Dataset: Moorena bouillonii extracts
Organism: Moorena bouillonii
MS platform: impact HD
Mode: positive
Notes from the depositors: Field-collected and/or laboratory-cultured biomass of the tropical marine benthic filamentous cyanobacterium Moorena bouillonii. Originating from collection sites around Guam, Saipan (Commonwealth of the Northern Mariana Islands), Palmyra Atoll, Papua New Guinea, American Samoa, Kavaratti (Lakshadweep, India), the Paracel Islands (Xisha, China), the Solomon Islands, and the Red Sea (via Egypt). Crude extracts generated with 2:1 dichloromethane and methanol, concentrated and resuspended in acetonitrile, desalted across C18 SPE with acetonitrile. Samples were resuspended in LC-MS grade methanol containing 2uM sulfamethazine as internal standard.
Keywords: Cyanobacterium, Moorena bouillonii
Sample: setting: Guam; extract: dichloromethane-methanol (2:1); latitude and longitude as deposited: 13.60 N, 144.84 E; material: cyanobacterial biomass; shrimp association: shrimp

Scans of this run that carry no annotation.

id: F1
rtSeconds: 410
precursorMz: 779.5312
mass | int (%)
:-: | :-:
164.0853 | 5
223.0473 | 4
284.9972 | 3
299.0515 | 6
311.2486 | 5
355.0612 | 15
356.0627 | 5
357.0601 | 4
359.0194 | 5
371.0932 | 4
429.0833 | 3
495.2898 | 65
496.2936 | 19
497.2965 | 3
779.5305 | 100
$$$$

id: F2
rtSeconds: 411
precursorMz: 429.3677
mass | int (%)
:-: | :-:
137.0724 | 5
149.0730 | 14
163.0902 | 17
165.0696 | 100
166.0728 | 12
175.0910 | 6
177.0707 | 18
191.0876 | 17
201.1090 | 5
205.1046 | 18
219.1212 | 10
233.1381 | 5
429.3663 | 12
$$$$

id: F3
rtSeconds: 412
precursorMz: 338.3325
mass | int (%)
:-: | :-:
69.0361 | 6
81.0369 | 10
83.0539 | 9
93.0382 | 4
95.0562 | 8
97.0353 | 9
97.0718 | 16
100.0467 | 6
102.0634 | 5
105.0407 | 5
107.0575 | 10
109.0729 | 9
111.0528 | 10
111.0895 | 11
114.0642 | 6
121.0769 | 5
125.0687 | 6
128.0816 | 5
135.0917 | 17
142.1012 | 4
149.1124 | 7
163.1265 | 9
181.1403 | 5
184.1512 | 5
198.1638 | 5
256.2494 | 100
257.2532 | 22
296.3220 | 5
338.3333 | 19
$$$$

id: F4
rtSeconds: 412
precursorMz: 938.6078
mass | int (%)
:-: | :-:
164.0853 | 100
165.0886 | 10
239.2208 | 4
264.1090 | 43
265.1132 | 6
502.3499 | 34
503.3542 | 13
530.3449 | 68
531.3481 | 23
532.3522 | 5
657.4484 | 99
658.4520 | 38
659.4536 | 11
784.5500 | 65
785.5532 | 38
786.5565 | 8
935.7022 | 8
$$$$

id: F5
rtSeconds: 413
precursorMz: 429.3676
mass | int (%)
:-: | :-:
137.0726 | 7
149.0733 | 11
163.0902 | 19
165.0698 | 100
166.0736 | 12
175.0920 | 5
177.0708 | 23
191.0878 | 15
205.1041 | 16
219.1205 | 9
429.3674 | 11
$$$$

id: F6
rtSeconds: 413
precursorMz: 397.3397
mass | int (%)
:-: | :-:
83.0545 | 4
95.0558 | 7
97.0361 | 9
109.0380 | 15
121.0382 | 6
131.0605 | 4
134.0733 | 15
135.0909 | 4
157.0768 | 6
173.1138 | 4
183.0971 | 4
197.1118 | 5
214.1188 | 7
268.1666 | 5
322.2448 | 5
323.2477 | 5
364.3135 | 8
394.3393 | 66
395.3404 | 100
397.3441 | 5
$$$$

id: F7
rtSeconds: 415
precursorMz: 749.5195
mass | int (%)
:-: | :-:
105.0403 | 1
168.0824 | 1
237.2060 | 1
306.2360 | 1
311.2472 | 3
312.2502 | 2
324.2424 | 1
451.3484 | 5
452.3518 | 1
495.2904 | 22
496.2947 | 5
615.5057 | 1
746.5463 | 2
746.6033 | 1
746.6815 | 1
747.5363 | 4
747.6941 | 1
749.5198 | 100
$$$$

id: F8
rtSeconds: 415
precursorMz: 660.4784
mass | int (%)
:-: | :-:
90.0608 | 100
91.0245 | 12
93.0411 | 9
95.0549 | 11
105.0414 | 40
107.0554 | 9
109.0744 | 9
117.0425 | 25
119.0588 | 8
121.0746 | 24
129.0437 | 12
131.0593 | 17
133.0773 | 18
135.0934 | 8
137.1071 | 38
145.0775 | 22
146.0807 | 8
149.1092 | 8
157.0783 | 23
161.1114 | 14
163.1246 | 10
173.1113 | 14
175.1302 | 9
183.0983 | 10
185.1133 | 12
187.1283 | 14
193.0817 | 32
194.0872 | 9
207.0988 | 23
241.1745 | 9
573.4868 | 12
657.4595 | 26
657.5300 | 36
658.5760 | 63
658.6429 | 12
660.4728 | 54
$$$$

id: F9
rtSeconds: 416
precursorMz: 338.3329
mass | int (%)
:-: | :-:
69.0360 | 6
79.0214 | 11
81.0384 | 8
83.0547 | 21
85.0339 | 5
88.0448 | 5
93.0392 | 9
95.0556 | 14
97.0348 | 16
97.0708 | 14
100.0483 | 13
107.0576 | 13
109.0722 | 14
111.0897 | 10
114.0626 | 10
114.1006 | 6
121.0748 | 20
125.0700 | 5
128.0799 | 7
135.0932 | 21
139.0881 | 6
141.1147 | 6
142.0991 | 7
149.1108 | 13
153.1054 | 11
157.0768 | 5
163.1278 | 9
170.1315 | 8
242.1446 | 5
256.2504 | 100
257.2530 | 9
279.1427 | 7
296.3199 | 12
321.3072 | 9
336.3222 | 6
338.3329 | 32
$$$$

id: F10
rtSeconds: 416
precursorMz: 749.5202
mass | int (%)
:-: | :-:
105.0413 | 1
168.0806 | 2
237.2037 | 1
311.2494 | 3
312.2495 | 2
451.3506 | 1
473.3068 | 1
495.2895 | 24
496.2920 | 6
497.3012 | 2
615.5109 | 1
746.4064 | 1
746.5750 | 2
747.1891 | 1
747.4896 | 2
747.5311 | 4
749.5190 | 100
$$$$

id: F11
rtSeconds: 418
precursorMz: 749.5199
mass | int (%)
:-: | :-:
91.0086 | 1
105.0421 | 1
117.0424 | 1
137.1083 | 1
168.0815 | 1
237.2064 | 1
311.2475 | 2
312.2547 | 1
473.3098 | 2
495.2903 | 21
496.2940 | 6
497.3002 | 1
615.5107 | 1
689.1760 | 1
746.4355 | 1
746.4893 | 1
746.5742 | 1
746.6258 | 1
747.1964 | 2
747.4496 | 1
747.5350 | 4
749.5197 | 100
$$$$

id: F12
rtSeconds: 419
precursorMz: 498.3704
mass | int (%)
:-: | :-:
90.0604 | 54
91.0232 | 14
97.0705 | 5
100.0830 | 10
105.0410 | 34
107.0213 | 4
109.0730 | 5
113.0316 | 4
117.0422 | 26
119.0575 | 7
121.0391 | 7
123.0906 | 9
128.0808 | 6
131.0600 | 33
145.0767 | 6
148.0874 | 5
156.0776 | 4
167.0639 | 7
181.0809 | 8
201.1452 | 7
202.1508 | 5
212.1268 | 5
247.1595 | 4
296.2193 | 8
320.2811 | 8
376.3492 | 5
410.3391 | 12
425.3855 | 6
440.3848 | 4
495.4648 | 100
496.4037 | 12
496.4693 | 51
498.3688 | 12
$$$$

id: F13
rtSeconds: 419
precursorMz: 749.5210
mass | int (%)
:-: | :-:
168.0818 | 2
237.2052 | 2
311.2480 | 4
312.2496 | 2
355.0835 | 2
495.2901 | 26
496.2930 | 8
497.2947 | 2
615.5094 | 1
746.5311 | 2
746.5789 | 1
746.6830 | 1
747.1986 | 2
747.4403 | 1
747.5409 | 4
749.5205 | 100
$$$$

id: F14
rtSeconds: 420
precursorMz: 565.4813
mass | int (%)
:-: | :-:
95.0576 | 24
97.0718 | 16
105.0413 | 74
107.0587 | 21
109.0744 | 36
119.0592 | 40
121.0743 | 31
123.0895 | 24
133.0760 | 43
135.0910 | 23
145.0775 | 28
147.0929 | 19
149.1085 | 15
153.1035 | 20
157.0790 | 20
159.0960 | 35
161.1099 | 15
165.1060 | 16
171.0947 | 19
187.1298 | 17
191.1240 | 23
197.1142 | 17
209.1155 | 16
223.1300 | 23
237.2062 | 21
285.1842 | 29
287.1277 | 40
311.2487 | 100
312.2494 | 27
547.4775 | 32
562.4868 | 19
562.5312 | 16
563.4031 | 22
563.4520 | 23
563.5007 | 18
565.4805 | 67
$$$$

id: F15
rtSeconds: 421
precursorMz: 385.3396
mass | int (%)
:-: | :-:
81.0382 | 10
93.0404 | 6
95.0556 | 7
97.0353 | 63
98.0394 | 4
107.0568 | 5
109.0368 | 100
109.0738 | 8
110.0402 | 7
121.0750 | 4
123.0546 | 20
133.0760 | 7
135.0937 | 7
145.0775 | 7
147.0931 | 7
149.1102 | 5
159.0943 | 10
161.1099 | 7
163.0904 | 6
163.1274 | 4
173.1133 | 5
177.1071 | 5
185.1140 | 6
199.1282 | 5
367.3258 | 13
368.3328 | 4
385.3388 | 37
$$$$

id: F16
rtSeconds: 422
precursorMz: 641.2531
mass | int (%)
:-: | :-:
283.2509 | 12
501.2247 | 11
502.2303 | 5
519.2343 | 5
537.2027 | 100
538.2062 | 37
539.1998 | 38
540.1989 | 9
555.2127 | 12
556.2202 | 4
561.2835 | 4
597.2612 | 7
599.2048 | 40
600.2063 | 16
601.2049 | 16
602.2083 | 4
638.4616 | 7
639.4509 | 8
639.5396 | 4
641.2532 | 48
$$$$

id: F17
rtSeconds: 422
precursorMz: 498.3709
mass | int (%)
:-: | :-:
90.0610 | 51
91.0240 | 14
92.0273 | 6
95.0569 | 5
97.0710 | 6
100.0805 | 5
105.0411 | 31
109.0733 | 8
117.0424 | 16
119.0590 | 13
121.0387 | 6
123.0927 | 5
128.0824 | 6
131.0591 | 22
132.0630 | 9
133.0401 | 5
134.0691 | 7
135.0903 | 5
148.0888 | 6
164.0871 | 8
167.0657 | 11
181.0836 | 8
193.0816 | 6
201.1479 | 5
217.0861 | 6
221.0968 | 7
320.2819 | 7
376.3487 | 16
410.3335 | 16
425.3846 | 5
440.3785 | 9
480.4168 | 5
495.3875 | 10
495.4670 | 100
496.4117 | 26
496.4695 | 65
$$$$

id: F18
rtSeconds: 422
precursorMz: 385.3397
mass | int (%)
:-: | :-:
79.0220 | 4
95.0560 | 7
97.0351 | 57
107.0579 | 5
109.0369 | 100
109.0732 | 6
110.0408 | 9
123.0545 | 18
133.0760 | 4
135.0919 | 6
145.0782 | 5
147.0935 | 4
149.1093 | 7
159.0954 | 6
161.1100 | 4
163.0903 | 6
173.1133 | 5
177.1077 | 5
187.1280 | 5
255.1971 | 4
367.3273 | 14
385.3380 | 34
$$$$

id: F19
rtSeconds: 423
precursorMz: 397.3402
mass | int (%)
:-: | :-:
69.0357 | 4
83.0538 | 6
97.0351 | 16
109.0370 | 23
312.3152 | 100
313.3191 | 51
314.3212 | 6
394.3415 | 5
394.3976 | 18
395.3430 | 7
395.4009 | 20
397.3402 | 16
$$$$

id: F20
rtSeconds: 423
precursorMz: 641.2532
mass | int (%)
:-: | :-:
147.0943 | 4
283.2508 | 14
311.2865 | 6
501.2250 | 10
519.2393 | 4
537.2036 | 100
538.2056 | 35
539.2005 | 31
540.2048 | 10
555.2140 | 12
557.2085 | 4
597.2599 | 6
599.2054 | 34
600.2086 | 16
601.2055 | 11
638.4539 | 10
639.4556 | 14
641.2515 | 41
$$$$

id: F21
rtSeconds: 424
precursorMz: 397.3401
mass | int (%)
:-: | :-:
69.0354 | 6
83.0538 | 5
97.0354 | 20
109.0368 | 28
312.3157 | 100
313.3187 | 54
314.3214 | 6
394.3407 | 6
394.3971 | 18
395.3430 | 7
395.4002 | 18
397.3389 | 13
$$$$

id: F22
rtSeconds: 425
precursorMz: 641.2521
mass | int (%)
:-: | :-:
105.0423 | 4
283.2505 | 9
501.2244 | 10
502.2285 | 5
519.2352 | 5
537.2032 | 100
538.2053 | 38
539.2001 | 36
540.2036 | 11
555.2130 | 10
557.2167 | 4
597.2632 | 8
599.2062 | 33
600.2072 | 14
601.2030 | 13
638.4562 | 10
638.5336 | 5
639.4464 | 16
639.5335 | 4
641.2523 | 43
$$$$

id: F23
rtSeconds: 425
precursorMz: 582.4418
mass | int (%)
:-: | :-:
105.0415 | 71
107.0576 | 44
119.0589 | 55
121.0753 | 40
123.0914 | 52
131.0602 | 43
133.0766 | 63
143.0612 | 48
145.0777 | 88
147.0927 | 79
153.1050 | 100
157.0792 | 73
159.0946 | 75
161.1127 | 35
165.1058 | 42
169.0799 | 32
171.0966 | 72
173.1122 | 64
175.1282 | 47
183.0966 | 47
185.1120 | 59
187.1278 | 47
191.1232 | 50
195.0995 | 50
197.1134 | 68
201.1433 | 38
209.1151 | 65
211.1305 | 56
219.1567 | 32
223.1294 | 36
287.2229 | 32
490.3728 | 37
579.4950 | 49
580.4621 | 45
580.5005 | 73
582.4446 | 36
$$$$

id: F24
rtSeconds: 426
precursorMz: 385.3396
mass | int (%)
:-: | :-:
81.0380 | 5
95.0557 | 8
97.0353 | 61
98.0385 | 5
107.0569 | 5
109.0369 | 100
109.0730 | 5
110.0404 | 9
121.0743 | 5
123.0544 | 18
123.0906 | 4
133.0772 | 6
135.0920 | 5
145.0783 | 5
147.0935 | 5
149.1095 | 6
159.0952 | 7
163.0899 | 6
173.1123 | 5
367.3269 | 10
385.3388 | 31
$$$$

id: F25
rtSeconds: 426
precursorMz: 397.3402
mass | int (%)
:-: | :-:
69.0353 | 6
83.0543 | 6
97.0354 | 28
109.0367 | 34
123.0542 | 4
312.3156 | 100
313.3196 | 50
314.3226 | 6
394.3415 | 6
394.3978 | 18
395.3439 | 7
395.4012 | 20
397.3396 | 21
$$$$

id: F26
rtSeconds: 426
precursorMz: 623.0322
mass | int (%)
:-: | :-:
289.9320 | 5
331.9450 | 9
351.9529 | 6
353.9456 | 4
393.9637 | 16
413.9710 | 12
415.9665 | 12
455.9824 | 15
457.9783 | 5
475.9901 | 18
477.9850 | 31
537.2042 | 8
540.0037 | 86
541.0069 | 8
558.0155 | 26
559.0197 | 4
597.2625 | 4
623.0316 | 100
$$$$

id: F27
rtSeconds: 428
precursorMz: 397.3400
mass | int (%)
:-: | :-:
69.0361 | 19
81.0385 | 5
83.0536 | 17
95.0560 | 6
97.0353 | 72
98.0392 | 6
107.0565 | 5
109.0371 | 100
109.0726 | 5
110.0408 | 7
121.0759 | 5
123.0545 | 8
125.1072 | 8
134.0725 | 6
161.1101 | 5
253.1819 | 4
271.1928 | 5
312.3150 | 24
313.3174 | 11
327.2581 | 4
394.3418 | 13
394.3981 | 5
395.3440 | 18
395.4008 | 6
397.3398 | 45
$$$$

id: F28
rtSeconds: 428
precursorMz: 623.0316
mass | int (%)
:-: | :-:
289.9307 | 6
331.9438 | 9
351.9504 | 7
373.9563 | 4
393.9644 | 18
413.9712 | 11
415.9673 | 10
455.9827 | 16
457.9789 | 5
475.9899 | 20
477.9859 | 31
478.9870 | 4
540.0042 | 83
541.0064 | 8
558.0154 | 25
623.0322 | 100
$$$$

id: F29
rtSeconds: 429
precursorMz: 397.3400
mass | int (%)
:-: | :-:
69.0360 | 24
81.0377 | 7
83.0179 | 5
83.0539 | 22
95.0566 | 10
97.0354 | 78
98.0387 | 5
105.0426 | 5
109.0371 | 100
109.0729 | 6
110.0405 | 11
119.0597 | 4
123.0541 | 14
125.1064 | 8
133.0768 | 5
134.0723 | 7
147.0918 | 5
149.1093 | 6
159.0938 | 5
171.0954 | 4
175.0917 | 6
187.1295 | 4
271.1934 | 6
312.3146 | 11
379.3280 | 5
394.3409 | 21
394.3990 | 6
395.2555 | 4
395.3416 | 24
397.3394 | 41
$$$$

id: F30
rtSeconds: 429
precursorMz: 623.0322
mass | int (%)
:-: | :-:
289.9313 | 5
331.9445 | 9
351.9518 | 6
393.9636 | 19
413.9712 | 10
415.9670 | 10
455.9840 | 17
457.9789 | 5
475.9893 | 16
477.9865 | 30
540.0046 | 79
541.0088 | 8
558.0156 | 27
623.0318 | 100
$$$$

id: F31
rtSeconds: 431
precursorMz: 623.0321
mass | int (%)
:-: | :-:
269.9259 | 4
287.9360 | 4
289.9320 | 6
329.9501 | 4
331.9445 | 11
351.9515 | 8
353.9481 | 4
373.9546 | 4
393.9640 | 20
395.9627 | 4
413.9711 | 14
415.9672 | 13
455.9830 | 16
457.9807 | 5
475.9899 | 21
477.9858 | 35
478.9861 | 4
540.0047 | 87
541.0057 | 11
558.0151 | 30
623.0316 | 100
$$$$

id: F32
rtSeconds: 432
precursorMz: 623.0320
mass | int (%)
:-: | :-:
287.9344 | 4
289.9320 | 7
290.9142 | 4
331.9445 | 9
351.9504 | 7
353.9469 | 4
393.9645 | 18
413.9715 | 11
415.9659 | 11
455.9843 | 15
457.9799 | 5
475.9894 | 17
477.9854 | 30
478.9843 | 4
540.0037 | 81
541.0073 | 11
558.0156 | 26
623.0314 | 100
$$$$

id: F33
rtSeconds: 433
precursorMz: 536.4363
mass | int (%)
:-: | :-:
95.0553 | 36
105.0416 | 44
107.0577 | 38
109.0736 | 24
119.0594 | 86
121.0748 | 66
123.0903 | 23
133.0758 | 63
135.0924 | 23
143.0619 | 28
145.0779 | 73
147.0930 | 76
157.0791 | 72
159.0949 | 56
161.1109 | 50
169.0809 | 25
171.0954 | 73
173.1115 | 36
175.1274 | 40
177.1428 | 36
183.0970 | 38
185.1135 | 59
187.1279 | 29
195.0990 | 42
196.1046 | 25
197.1127 | 37
199.1289 | 43
209.1148 | 37
210.1191 | 22
211.1304 | 65
241.1785 | 28
267.1983 | 51
444.3700 | 100
445.3713 | 30
534.4182 | 28
534.4993 | 39
$$$$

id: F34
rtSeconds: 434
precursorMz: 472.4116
mass | int (%)
:-: | :-:
107.0213 | 17
112.0846 | 11
284.2826 | 100
285.2866 | 25
366.3654 | 99
367.3683 | 28
469.4525 | 7
472.4094 | 14
$$$$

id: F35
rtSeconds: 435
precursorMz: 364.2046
mass | int (%)
:-: | :-:
167.9724 | 100
168.9750 | 6
169.9694 | 9
284.2838 | 14
364.2061 | 10
$$$$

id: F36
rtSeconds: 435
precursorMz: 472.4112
mass | int (%)
:-: | :-:
107.0207 | 18
112.0847 | 9
284.2830 | 100
285.2866 | 22
366.3655 | 80
367.3679 | 18
469.4570 | 6
472.4089 | 10
$$$$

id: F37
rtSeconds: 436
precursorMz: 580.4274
mass | int (%)
:-: | :-:
105.0417 | 18
119.0596 | 27
121.0749 | 19
123.0902 | 14
133.0405 | 16
133.0754 | 17
137.0720 | 16
143.0616 | 14
145.0780 | 26
147.0930 | 31
151.0890 | 16
153.1048 | 34
157.0781 | 27
159.0957 | 19
169.0786 | 16
171.0948 | 34
173.1115 | 22
175.1274 | 19
183.0946 | 15
185.1126 | 22
187.1300 | 15
191.1219 | 17
195.0979 | 20
197.1139 | 24
199.1297 | 18
209.1153 | 28
211.1312 | 14
217.1425 | 15
226.1282 | 24
265.1821 | 17
535.2703 | 79
536.2719 | 29
577.3175 | 100
577.4431 | 21
578.3188 | 62
578.4886 | 86
$$$$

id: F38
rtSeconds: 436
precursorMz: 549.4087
mass | int (%)
:-: | :-:
105.0416 | 47
119.0590 | 31
121.0748 | 48
123.0898 | 17
133.0390 | 23
133.0750 | 35
137.0727 | 13
143.0606 | 15
145.0781 | 29
147.0944 | 31
157.0789 | 26
159.0946 | 28
161.1097 | 14
169.0800 | 15
171.0953 | 38
173.1102 | 20
175.1265 | 13
183.0967 | 28
185.1137 | 20
187.1286 | 15
191.0854 | 100
192.0890 | 55
195.0979 | 18
197.1124 | 22
199.1288 | 14
209.1161 | 23
223.1332 | 25
235.1329 | 14
283.1891 | 15
546.4175 | 20
546.4620 | 18
546.5151 | 59
547.3738 | 13
547.4290 | 27
547.4694 | 23
547.5126 | 40
$$$$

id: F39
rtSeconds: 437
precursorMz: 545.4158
mass | int (%)
:-: | :-:
191.0854 | 100
192.0887 | 11
223.1130 | 4
543.4357 | 5
545.4149 | 11
$$$$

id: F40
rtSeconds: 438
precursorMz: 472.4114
mass | int (%)
:-: | :-:
107.0212 | 24
112.0846 | 10
284.2823 | 100
285.2863 | 19
366.3650 | 91
367.3700 | 26
469.4532 | 7
472.4090 | 16
$$$$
